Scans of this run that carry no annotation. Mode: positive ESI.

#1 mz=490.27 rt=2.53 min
(70.01,7.4%);(86.04,5.7%);(116.03,7.3%);(127.04,5.3%);(129.06,9.6%);(143.04,5.8%);(149.02,10.9%);(150.05,15.7%);(155.05,7.1%);(164.07,9.3%);(180.07,15.3%);(181.07,6.0%);(194.08,5.5%);(198.08,23.1%);(212.10,55.5%);(213.10,5.6%);(213.13,5.8%);(216.10,100.0%);(217.10,17.4%);(229.13,8.6%);(230.11,27.5%);(234.11,34.9%);(263.15,63.4%);(264.16,12.4%);(265.17,8.3%);(286.12,6.0%);(291.15,34.2%);(293.17,27.5%);(311.18,46.0%);(312.19,8.6%);(321.16,7.8%);(329.19,16.7%);(338.19,5.8%);(347.20,10.0%);(355.17,5.8%);(406.22,15.3%)

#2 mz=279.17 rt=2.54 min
(70.01,7.9%);(74.00,5.6%);(84.03,15.4%);(86.04,12.0%);(98.93,100.0%);(101.06,5.4%);(110.02,9.7%);(116.03,18.8%);(116.94,52.0%);(117.03,6.7%);(129.06,64.8%);(130.06,6.3%);(133.54,5.7%);(134.96,43.4%);(152.97,16.1%);(155.08,5.8%);(156.04,5.6%);(158.96,25.1%);(176.96,30.3%);(178.97,4.8%);(180.06,5.1%);(187.04,6.2%);(194.99,39.7%);(212.98,16.6%);(230.13,13.9%);(233.10,4.9%);(256.14,10.6%)

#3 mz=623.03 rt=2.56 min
(289.92,5.0%);(291.92,3.9%);(329.17,4.1%);(331.94,9.4%);(351.95,7.0%);(353.94,4.2%);(393.96,15.0%);(395.95,3.8%);(413.97,9.7%);(415.96,12.0%);(455.98,16.1%);(457.98,4.0%);(475.99,16.2%);(477.98,32.7%);(540.00,80.1%);(541.01,9.4%);(558.02,31.6%);(559.02,3.6%);(623.03,100.0%)

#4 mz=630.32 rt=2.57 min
(129.06,5.1%);(147.04,14.3%);(227.08,3.3%);(240.11,8.7%);(244.07,4.8%);(244.11,100.0%);(245.11,14.2%);(329.17,5.9%);(337.17,3.2%);(369.18,6.1%);(387.19,6.6%);(391.19,11.2%);(484.25,3.0%);(630.33,28.5%)

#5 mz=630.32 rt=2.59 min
(120.04,3.3%);(129.06,6.7%);(147.04,19.0%);(227.08,5.8%);(240.11,8.3%);(244.11,100.0%);(245.11,17.0%);(329.17,3.9%);(337.17,3.8%);(369.18,6.8%);(387.19,7.9%);(391.19,11.1%);(484.25,3.7%);(630.33,26.2%)

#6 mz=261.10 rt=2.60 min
(86.01,12.5%);(98.93,100.0%);(101.90,3.2%);(103.01,6.1%);(114.01,17.0%);(116.94,44.9%);(120.04,59.1%);(121.04,7.2%);(134.96,16.8%);(139.96,3.9%);(152.97,8.2%);(158.96,6.7%);(170.03,35.8%);(170.07,6.2%);(176.97,7.9%);(194.99,5.8%);(214.99,3.4%);(261.10,6.2%)

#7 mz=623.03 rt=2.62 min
(289.92,5.3%);(331.94,10.0%);(351.95,6.4%);(353.94,3.9%);(393.96,15.6%);(413.97,11.4%);(415.96,11.1%);(455.98,13.9%);(457.98,4.6%);(475.99,16.9%);(477.98,31.0%);(540.00,78.5%);(541.01,10.2%);(558.01,28.0%);(559.02,3.7%);(623.03,100.0%)

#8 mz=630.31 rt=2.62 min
(70.01,10.5%);(112.04,8.7%);(127.04,12.4%);(129.06,7.1%);(147.04,20.6%);(155.04,19.7%);(157.07,5.7%);(187.08,5.5%);(217.09,5.0%);(227.08,13.6%);(229.13,34.6%);(230.13,5.6%);(240.11,5.5%);(244.11,100.0%);(245.11,13.6%);(255.09,17.6%);(268.11,5.8%);(272.11,22.8%);(325.14,5.3%);(358.14,8.6%);(369.18,5.9%);(370.18,5.6%);(375.17,7.3%);(386.14,7.0%);(387.18,6.9%);(391.19,7.4%);(403.17,10.3%);(422.19,8.0%);(518.23,12.7%);(519.24,8.4%);(536.25,5.7%);(571.28,5.7%);(592.27,11.3%);(614.30,23.3%);(615.31,7.6%);(630.33,29.2%)

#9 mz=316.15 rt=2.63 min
(70.01,13.5%);(104.00,5.2%);(104.99,6.2%);(112.04,7.5%);(149.02,20.6%);(157.07,3.2%);(183.09,14.7%);(195.05,3.5%);(200.12,17.3%);(213.06,12.5%);(227.09,6.2%);(229.13,7.4%);(255.09,7.5%);(272.12,100.0%);(273.12,13.5%);(292.97,3.5%);(316.16,6.7%)

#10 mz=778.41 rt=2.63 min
(70.01,4.3%);(86.04,3.0%);(127.05,11.4%);(155.04,16.3%);(157.06,2.8%);(173.06,4.0%);(183.12,5.0%);(187.07,3.8%);(204.06,4.3%);(212.08,3.9%);(244.10,7.6%);(250.13,3.4%);(260.10,2.9%);(266.09,4.8%);(268.14,6.4%);(284.14,4.3%);(314.15,3.6%);(325.14,6.8%);(325.17,8.0%);(357.16,24.2%);(358.16,4.3%);(394.24,14.1%);(399.14,3.1%);(422.19,3.7%);(422.23,12.4%);(454.22,63.3%);(455.22,15.7%);(456.22,4.7%);(496.77,4.5%);(507.28,4.3%);(511.25,30.2%);(512.25,12.6%);(535.28,2.9%);(592.31,9.6%);(631.32,4.9%);(778.41,100.0%)

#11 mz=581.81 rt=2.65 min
(70.01,8.4%);(86.01,12.5%);(86.04,6.1%);(127.04,8.6%);(143.04,11.4%);(143.08,34.4%);(144.08,3.9%);(155.05,15.1%);(156.04,3.9%);(171.04,38.9%);(171.08,5.5%);(172.05,4.4%);(183.12,34.5%);(184.12,3.2%);(211.12,8.7%);(268.11,9.9%);(268.14,5.0%);(325.17,3.1%);(344.17,3.0%);(353.20,19.5%);(354.21,3.9%);(381.20,12.8%);(382.20,3.6%);(410.23,4.9%);(411.72,34.3%);(412.22,17.0%);(412.73,4.6%);(438.23,10.9%);(440.23,8.6%);(440.73,6.5%);(496.76,100.0%);(497.26,46.9%);(497.76,18.5%);(498.26,4.4%);(555.29,40.8%);(556.29,9.4%)

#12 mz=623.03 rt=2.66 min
(289.92,4.9%);(331.94,8.2%);(351.94,5.9%);(353.94,3.9%);(393.96,16.4%);(413.97,11.0%);(415.96,12.7%);(455.98,14.1%);(457.98,5.5%);(475.99,16.9%);(477.98,34.7%);(540.00,82.7%);(541.01,9.0%);(558.01,27.8%);(623.03,100.0%)

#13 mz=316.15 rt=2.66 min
(60.95,5.4%);(70.01,19.3%);(84.03,4.7%);(86.04,5.0%);(104.01,4.1%);(104.99,21.9%);(112.04,7.9%);(115.04,4.4%);(120.04,3.0%);(129.06,5.9%);(140.04,5.6%);(141.06,6.9%);(149.02,88.3%);(150.02,9.1%);(155.08,12.4%);(157.07,4.8%);(169.10,3.5%);(175.09,4.4%);(183.09,14.9%);(183.12,5.1%);(194.97,4.1%);(195.05,6.8%);(200.12,15.1%);(201.09,10.2%);(201.13,3.3%);(213.06,10.0%);(227.09,10.0%);(229.13,12.9%);(255.09,13.5%);(271.13,3.2%);(272.11,100.0%);(273.12,16.0%);(274.95,3.5%);(292.97,9.1%);(316.16,13.7%)

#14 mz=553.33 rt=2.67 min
(70.01,13.6%);(83.99,3.6%);(86.04,6.5%);(116.03,5.1%);(120.04,4.4%);(129.06,9.8%);(130.01,3.2%);(136.03,4.7%);(147.04,23.3%);(155.05,6.3%);(156.04,3.6%);(169.10,9.1%);(171.04,6.7%);(183.08,3.0%);(183.12,18.7%);(184.12,3.3%);(189.06,3.3%);(197.10,4.6%);(211.12,30.2%);(212.12,4.7%);(213.10,4.6%);(227.08,8.5%);(244.11,100.0%);(245.10,14.5%);(268.11,3.5%);(283.12,3.7%);(299.02,3.3%);(309.12,3.4%);(337.09,4.3%);(343.18,3.0%);(410.24,4.4%);(440.24,6.0%);(472.21,3.4%);(553.33,15.1%)

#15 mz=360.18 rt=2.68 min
(70.01,46.0%);(86.04,3.7%);(98.01,4.3%);(104.01,17.6%);(116.03,18.2%);(120.04,47.1%);(132.06,3.5%);(181.06,5.6%);(183.12,6.3%);(201.08,4.0%);(213.10,40.6%);(214.10,4.6%);(217.11,9.2%);(229.13,100.0%);(230.13,9.8%);(245.11,3.7%);(256.94,3.1%);(292.97,6.8%);(312.17,3.1%);(360.18,3.5%)

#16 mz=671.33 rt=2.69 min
(126.01,3.4%);(195.08,4.2%);(199.04,4.1%);(199.08,4.7%);(227.08,9.4%);(243.11,3.8%);(244.11,3.7%);(296.11,7.9%);(296.14,3.2%);(324.14,10.0%);(342.15,5.4%);(358.19,18.8%);(359.18,3.3%);(455.24,100.0%);(456.25,23.1%);(457.25,5.4%);(671.32,4.0%)

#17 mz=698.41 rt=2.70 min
(70.01,6.6%);(129.06,4.1%);(143.08,8.5%);(171.08,5.9%);(183.12,24.8%);(184.12,6.0%);(199.08,7.1%);(211.12,45.3%);(212.12,5.5%);(215.11,7.6%);(216.12,3.8%);(217.09,60.3%);(218.09,7.6%);(244.10,3.3%);(268.15,23.9%);(284.15,4.1%);(294.16,24.2%);(295.17,5.5%);(312.18,100.0%);(313.18,25.8%);(318.15,40.9%);(319.16,9.4%);(353.24,4.5%);(365.21,5.0%);(381.24,6.0%);(383.22,15.5%);(464.29,4.8%);(482.29,34.4%);(483.29,10.8%);(484.29,3.3%);(486.25,4.5%);(510.29,12.0%);(528.30,51.0%);(529.30,15.9%);(530.30,4.0%);(698.41,5.9%)

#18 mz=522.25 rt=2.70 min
(70.01,4.1%);(86.01,17.4%);(86.04,4.2%);(100.03,3.5%);(110.02,3.5%);(116.03,4.3%);(120.04,4.9%);(127.05,4.1%);(132.06,4.9%);(136.04,13.9%);(143.04,23.6%);(164.04,3.6%);(171.04,45.4%);(182.03,5.2%);(189.09,12.6%);(193.07,23.6%);(201.09,3.5%);(212.04,4.2%);(213.10,11.7%);(222.07,4.2%);(229.13,4.6%);(231.08,3.8%);(232.09,3.5%);(244.11,4.9%);(248.07,7.4%);(249.10,3.8%);(264.11,8.2%);(302.15,100.0%);(303.16,16.8%);(337.09,6.5%);(343.15,5.9%);(400.20,4.3%);(438.20,11.2%);(439.19,4.8%);(486.22,13.8%);(487.22,5.3%)

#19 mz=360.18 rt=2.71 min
(70.01,45.5%);(71.01,4.1%);(84.03,6.9%);(86.04,5.7%);(98.01,3.1%);(98.93,6.9%);(103.01,3.9%);(104.00,19.5%);(104.98,6.4%);(110.02,4.7%);(116.03,14.9%);(116.94,3.5%);(120.04,41.0%);(129.06,3.3%);(141.06,4.2%);(153.07,3.0%);(166.05,4.2%);(169.10,5.8%);(181.06,6.4%);(183.12,4.0%);(188.04,5.1%);(200.11,3.9%);(201.08,3.3%);(213.10,37.3%);(217.11,8.7%);(229.13,100.0%);(230.13,11.6%);(274.96,6.2%);(292.97,12.5%)

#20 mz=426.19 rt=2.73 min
(70.01,8.6%);(86.01,4.1%);(98.92,7.2%);(110.02,7.2%);(116.03,23.8%);(117.03,4.5%);(120.04,94.2%);(121.04,7.0%);(129.06,4.1%);(136.03,100.0%);(137.04,20.1%);(138.03,4.8%);(155.05,4.3%);(173.09,4.3%);(185.07,5.3%);(195.05,4.9%);(213.09,4.4%);(217.09,5.2%);(235.10,4.8%);(239.60,4.3%);(261.09,4.0%);(282.13,4.8%);(283.13,25.2%);(285.12,4.1%);(296.13,19.5%);(315.66,14.5%);(316.15,4.1%);(317.14,4.3%);(318.15,7.0%);(324.64,4.1%);(337.67,8.1%);(338.17,3.9%);(345.11,4.3%);(373.18,4.1%);(380.16,4.3%);(381.13,4.9%)

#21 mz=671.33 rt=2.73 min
(70.01,6.7%);(126.99,4.7%);(129.06,8.9%);(167.08,5.0%);(171.04,4.7%);(173.06,4.7%);(183.12,5.0%);(195.08,9.8%);(199.04,5.5%);(199.08,4.6%);(211.11,5.1%);(213.09,9.3%);(217.09,7.1%);(227.08,13.2%);(230.10,5.1%);(243.11,6.5%);(244.11,6.4%);(254.09,7.5%);(261.13,4.4%);(280.13,5.5%);(296.11,9.2%);(302.15,7.3%);(314.12,4.3%);(314.16,4.4%);(324.14,15.3%);(340.18,5.1%);(342.15,7.6%);(343.16,4.7%);(346.14,4.6%);(358.18,27.4%);(359.19,12.2%);(425.22,4.8%);(455.24,100.0%);(456.25,19.6%);(664.27,4.6%);(671.32,7.7%)

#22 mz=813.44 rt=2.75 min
(183.12,26.9%);(184.12,4.2%);(187.04,9.6%);(199.08,5.8%);(211.12,26.9%);(215.11,5.0%);(217.09,41.6%);(218.10,4.9%);(228.14,5.1%);(268.15,8.1%);(286.12,11.8%);(288.10,3.4%);(294.16,17.4%);(312.18,100.0%);(313.18,17.0%);(318.15,40.5%);(319.15,7.0%);(355.18,4.0%);(383.18,14.4%);(387.18,8.1%);(411.25,3.7%);(468.27,3.2%);(496.27,10.8%);(497.27,4.0%);(498.25,9.2%);(510.29,7.5%);(528.30,91.9%);(529.30,25.3%);(530.31,6.1%);(569.33,6.3%);(579.31,6.8%);(597.32,51.6%);(598.33,16.9%);(599.33,3.2%);(627.37,5.4%);(813.44,20.5%)

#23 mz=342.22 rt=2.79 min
(70.01,30.2%);(71.01,8.2%);(84.03,15.1%);(86.04,43.5%);(98.93,9.3%);(104.99,18.8%);(110.02,49.1%);(120.04,13.2%);(128.03,4.6%);(129.06,5.5%);(130.04,8.7%);(138.02,6.7%);(153.06,4.2%);(155.05,7.4%);(155.08,5.4%);(163.04,20.6%);(164.04,5.1%);(166.06,4.1%);(169.08,4.4%);(183.12,25.6%);(187.11,4.6%);(199.15,4.2%);(211.12,5.0%);(217.09,5.6%);(227.08,5.5%);(229.13,100.0%);(230.13,12.6%);(239.61,9.1%);(240.11,7.4%);(244.15,4.6%);(258.12,4.4%);(279.14,4.6%)

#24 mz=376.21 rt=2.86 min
(70.01,6.6%);(86.04,16.5%);(98.92,5.9%);(104.98,7.9%);(110.03,6.3%);(116.03,29.3%);(119.03,4.1%);(120.04,100.0%);(121.04,9.8%);(129.06,5.5%);(130.04,4.3%);(140.03,4.4%);(143.08,5.4%);(149.02,24.6%);(150.02,4.0%);(155.01,3.8%);(175.09,5.9%);(190.05,3.7%);(195.05,4.2%);(196.95,3.8%);(197.07,3.8%);(197.10,10.4%);(215.11,8.3%);(216.93,3.8%);(217.10,3.7%);(218.12,4.2%);(229.13,7.4%);(231.09,5.8%);(233.14,25.7%);(243.11,8.6%);(244.14,8.6%);(252.08,4.1%);(252.95,6.0%);(256.94,7.5%);(274.95,6.7%);(292.97,21.8%)

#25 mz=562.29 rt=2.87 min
(70.01,11.3%);(86.04,4.2%);(104.00,17.5%);(120.04,4.7%);(129.06,5.8%);(130.04,4.4%);(132.06,3.0%);(157.06,4.4%);(171.04,6.8%);(175.08,5.8%);(185.06,26.8%);(203.07,20.6%);(217.11,3.3%);(229.13,100.0%);(230.13,11.4%);(246.12,4.4%);(268.10,4.0%);(288.12,3.2%);(312.18,3.8%);(316.12,6.1%);(359.18,6.8%);(360.18,14.1%)

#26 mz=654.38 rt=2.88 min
(126.01,5.3%);(183.08,3.8%);(183.12,4.1%);(195.08,5.7%);(200.11,15.1%);(211.12,13.8%);(227.08,3.3%);(228.11,8.7%);(308.18,7.0%);(326.19,4.3%);(330.19,20.7%);(331.19,3.1%);(337.09,20.6%);(338.10,7.5%);(365.24,3.3%);(409.23,4.5%);(427.25,100.0%);(428.25,28.5%);(429.25,4.2%);(455.24,3.4%)

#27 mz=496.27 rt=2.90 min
(70.01,47.1%);(71.01,5.2%);(72.02,7.2%);(83.99,8.1%);(87.99,4.8%);(110.02,11.0%);(115.04,6.7%);(116.02,8.1%);(120.04,9.2%);(127.04,5.2%);(129.06,6.7%);(141.03,6.9%);(153.03,6.3%);(155.05,10.7%);(166.05,6.5%);(169.03,13.1%);(171.04,5.6%);(183.04,26.5%);(183.12,100.0%);(184.12,12.1%);(211.12,11.4%);(212.11,4.7%);(213.10,9.1%);(215.11,5.7%);(221.11,5.6%);(238.09,9.0%);(252.95,5.6%);(256.11,4.6%);(266.09,97.7%);(267.09,8.6%);(268.10,9.7%);(351.19,76.1%);(352.19,25.3%);(379.18,8.2%);(434.07,4.9%);(496.27,5.5%)

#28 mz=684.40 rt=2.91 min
(70.01,6.0%);(83.99,3.4%);(86.04,8.7%);(102.00,3.4%);(133.02,3.6%);(136.04,3.6%);(155.05,3.6%);(156.05,3.6%);(183.12,3.1%);(213.06,5.7%);(215.11,13.3%);(229.13,3.2%);(230.09,98.3%);(231.09,12.0%);(243.11,100.0%);(244.11,7.8%);(270.13,3.5%);(302.16,4.9%);(329.17,10.1%);(329.20,3.4%);(340.18,4.2%);(356.21,55.1%);(357.21,9.8%);(358.21,5.3%);(427.29,8.9%);(455.29,9.5%);(456.28,4.7%);(622.03,4.9%);(684.30,3.1%);(684.39,6.0%)

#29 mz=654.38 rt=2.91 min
(70.01,3.2%);(86.05,5.0%);(155.08,3.7%);(183.08,3.9%);(183.12,3.8%);(200.11,11.6%);(211.12,7.3%);(228.11,5.2%);(308.19,8.3%);(325.17,6.2%);(330.19,15.0%);(337.09,14.9%);(338.09,4.0%);(427.25,100.0%);(428.25,13.6%);(429.25,3.5%)

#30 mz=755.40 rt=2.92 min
(86.04,6.6%);(167.05,5.5%);(184.08,10.0%);(195.05,4.9%);(203.04,3.2%);(212.08,70.3%);(213.08,5.6%);(226.09,3.6%);(229.13,100.0%);(230.13,14.0%);(309.14,7.8%);(316.13,11.1%);(326.16,4.2%);(343.18,9.3%);(355.15,3.3%);(397.12,3.0%);(413.19,7.4%);(423.22,5.8%);(440.24,85.4%);(441.25,21.5%);(442.25,3.9%);(472.24,5.7%);(482.22,4.3%);(510.22,3.9%);(527.24,9.3%);(553.33,3.4%);(738.37,3.6%);(755.40,7.8%)

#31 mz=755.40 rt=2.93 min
(70.01,3.5%);(86.04,10.7%);(167.05,5.1%);(184.08,14.6%);(195.05,4.7%);(203.04,5.0%);(212.08,68.7%);(213.08,10.1%);(226.09,3.1%);(229.13,100.0%);(230.13,12.0%);(244.11,4.5%);(309.13,7.4%);(316.14,8.6%);(325.17,3.3%);(326.16,4.5%);(343.18,8.7%);(355.15,3.5%);(397.13,3.2%);(413.19,6.4%);(423.21,6.2%);(440.24,76.6%);(441.25,20.9%);(442.25,3.5%);(482.22,3.4%);(510.21,3.5%);(527.24,11.0%);(553.33,3.7%);(738.37,3.0%);(755.40,8.9%)

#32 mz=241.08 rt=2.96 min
(51.28,3.0%);(98.93,100.0%);(101.90,3.6%);(116.94,57.8%);(120.04,4.6%);(134.96,37.5%);(136.99,3.7%);(139.96,4.8%);(152.97,14.2%);(154.04,5.1%);(156.04,4.0%);(158.93,3.1%);(174.96,3.4%);(182.97,3.7%);(185.96,4.2%);(200.98,3.6%)

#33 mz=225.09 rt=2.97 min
(140.01,1.5%);(157.04,2.2%);(167.03,2.2%);(168.03,2.2%);(208.06,2.0%);(210.06,49.8%);(211.07,5.9%);(225.09,100.0%)

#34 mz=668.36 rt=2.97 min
(70.01,4.3%);(167.05,7.4%);(183.12,4.4%);(184.08,10.7%);(195.05,7.3%);(201.10,9.6%);(212.08,51.5%);(213.08,6.4%);(229.09,4.3%);(229.13,100.0%);(230.13,6.4%);(309.13,9.3%);(327.16,4.1%);(337.09,3.4%);(343.18,7.2%);(423.22,9.0%);(424.23,4.0%);(440.24,44.6%);(441.25,11.1%);(622.03,4.1%)

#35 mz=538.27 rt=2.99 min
(70.01,8.2%);(84.03,5.5%);(102.01,4.7%);(116.02,7.2%);(120.04,12.7%);(129.06,6.0%);(132.04,4.6%);(136.03,5.1%);(144.04,4.8%);(171.04,6.8%);(198.06,18.6%);(199.06,5.0%);(228.07,20.0%);(229.08,4.8%);(229.13,56.4%);(230.10,4.8%);(230.13,5.8%);(246.09,27.0%);(247.09,7.1%);(248.11,5.5%);(264.10,100.0%);(265.10,22.9%);(282.11,15.7%);(295.12,20.0%);(296.14,4.9%);(325.14,6.0%);(343.15,22.9%);(352.93,4.7%);(376.21,8.4%);(392.94,4.9%);(454.23,74.3%);(455.23,14.4%);(484.24,20.9%);(485.24,9.3%);(502.25,59.0%);(503.26,16.1%)

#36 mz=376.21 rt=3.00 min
(70.01,29.3%);(86.04,3.4%);(120.04,71.7%);(121.04,6.2%);(149.02,3.3%);(183.12,5.4%);(217.11,7.4%);(229.13,100.0%);(230.13,10.6%)

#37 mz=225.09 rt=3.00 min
(101.90,1.5%);(157.04,2.3%);(168.03,2.0%);(183.06,1.4%);(209.05,2.1%);(210.06,38.2%);(211.07,7.3%);(225.09,100.0%)

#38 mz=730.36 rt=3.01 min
(70.01,5.0%);(129.06,4.1%);(147.08,9.6%);(217.11,21.1%);(226.13,12.4%);(243.06,6.6%);(244.14,100.0%);(245.10,4.1%);(245.14,12.6%);(340.12,20.7%);(358.12,3.5%);(391.22,4.5%);(488.28,13.3%);(489.29,4.1%);(730.36,83.9%)

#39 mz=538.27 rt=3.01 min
(84.03,5.7%);(86.04,6.0%);(120.04,14.0%);(129.06,6.4%);(130.02,6.2%);(132.04,5.3%);(143.04,5.3%);(171.05,6.7%);(198.06,19.2%);(210.07,9.5%);(228.08,15.8%);(229.08,9.1%);(229.13,46.9%);(230.09,5.2%);(246.09,28.3%);(264.10,100.0%);(265.10,17.7%);(274.09,5.9%);(282.12,16.5%);(295.13,19.8%);(325.14,9.9%);(336.14,8.8%);(337.09,8.4%);(343.15,26.5%);(344.15,5.7%);(355.17,8.6%);(376.21,9.9%);(454.23,52.7%);(455.23,15.1%);(456.23,5.0%);(484.23,11.6%);(485.25,5.7%);(502.25,59.2%);(503.25,13.4%);(520.26,10.8%);(538.27,7.8%)

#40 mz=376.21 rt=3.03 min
(70.01,26.5%);(103.01,3.1%);(120.04,69.8%);(121.04,8.7%);(183.12,8.4%);(217.11,9.1%);(229.13,100.0%);(230.13,11.9%)

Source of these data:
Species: Bacteroides vulgatus
Acquired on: impact HD
Preparation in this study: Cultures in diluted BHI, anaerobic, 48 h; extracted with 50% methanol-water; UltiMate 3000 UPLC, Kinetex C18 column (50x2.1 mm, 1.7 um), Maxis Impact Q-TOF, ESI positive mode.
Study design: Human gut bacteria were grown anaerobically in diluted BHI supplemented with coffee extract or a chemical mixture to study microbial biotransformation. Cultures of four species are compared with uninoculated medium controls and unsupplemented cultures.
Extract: 50% methanol-water
Treatment: chemical mixture
Medium: diluted BHI
Time: 48 h
Strain: ATCC 8482
Setting: anaerobic
Data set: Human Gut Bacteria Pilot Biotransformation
